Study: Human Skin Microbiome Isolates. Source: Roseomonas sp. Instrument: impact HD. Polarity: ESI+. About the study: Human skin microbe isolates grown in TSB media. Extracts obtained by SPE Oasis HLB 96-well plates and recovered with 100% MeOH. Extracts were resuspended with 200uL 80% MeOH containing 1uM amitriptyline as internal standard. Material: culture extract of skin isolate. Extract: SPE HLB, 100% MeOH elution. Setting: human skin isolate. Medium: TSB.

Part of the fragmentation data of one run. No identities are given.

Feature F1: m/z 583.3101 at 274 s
70.0289   31
116.0419   231
183.1283   123
211.1257   81
326.1965   64
437.1878   1000
438.1909   216
459.2214   57
487.2146   140
488.2162   57
515.2128   109
516.2178   36

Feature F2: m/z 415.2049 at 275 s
91.0208   50
107.0552   82
119.0567   1000
120.0603   123
133.0365   31
135.0539   164

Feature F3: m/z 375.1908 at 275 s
154.9919   51
179.0311   80
195.0631   38
211.0597   193
212.0643   30
302.1216   71
319.1251   112
343.1631   569
344.1661   169
345.1628   37
358.1871   944
359.1902   271
360.1872   65
375.1902   1000

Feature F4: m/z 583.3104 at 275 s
70.0277   45
116.0413   248
183.1273   110
211.1250   93
229.1393   39
326.1976   49
375.1903   95
376.1935   39
437.1871   1000
438.1907   239
459.2172   146
460.2272   72
487.2151   162
488.2189   55
489.1315   32
515.2127   83
516.2202   34
558.0195   32

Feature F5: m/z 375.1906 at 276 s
154.9921   43
179.0308   98
195.0637   51
211.0597   194
212.0635   32
287.0963   44
302.1223   84
319.1247   116
343.1627   689
344.1664   188
345.1635   41
358.1869   1000
359.1903   296
360.1871   72
375.1902   982

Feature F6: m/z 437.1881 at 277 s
303.1069   49
375.1903   30
397.1729   881
398.1760   228
415.1849   135
416.1851   38
435.2648   37
437.1876   1000

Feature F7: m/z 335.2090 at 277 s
109.0699   87
110.0408   53
120.0532   56
130.9746   129
148.9866   62
150.9830   57
168.9931   70
245.0752   45
294.2305   52
333.1919   145
335.2093   1000

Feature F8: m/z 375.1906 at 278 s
138.9945   31
154.9916   51
179.0311   96
195.0636   46
211.0601   195
212.0633   35
287.0985   36
302.1219   72
319.1245   114
320.1273   33
343.1628   722
344.1663   203
345.1628   38
358.1869   984
359.1900   279
360.1878   57
375.1902   1000

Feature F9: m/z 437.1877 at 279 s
70.0297   31
86.0621   51
110.0417   44
120.0528   33
130.9765   29
136.0488   37
167.0013   33
201.1471   37
211.1275   38
229.1373   86
243.2146   29
247.0681   31
264.0977   27
299.2470   190
300.2500   56
303.1045   49
369.1890   33
397.1735   711
398.1732   172
415.1803   160
435.2630   75
437.1874   1000

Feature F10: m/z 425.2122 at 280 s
112.9615   35
130.9749   124
148.9873   93
166.9989   49
167.0372   162
185.0496   419
195.0344   106
212.0637   116
213.0461   263
214.0514   65
248.1021   100
262.1183   77
266.1137   826
267.1182   229
280.1306   1000
281.1339   254
294.1123   40
308.1263   56

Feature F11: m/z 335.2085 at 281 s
84.0481   42
130.9734   136
148.9857   41
198.9697   42
317.1557   47
333.1916   71
335.2075   1000

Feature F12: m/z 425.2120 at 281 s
112.9617   39
130.9754   173
148.9879   122
167.0001   63
167.0377   137
185.0491   359
186.0538   46
195.0348   87
212.0624   150
213.0480   316
214.0506   37
248.1017   51
262.1195   74
266.1133   530
267.1188   73
280.1306   1000
281.1338   250
308.1283   33
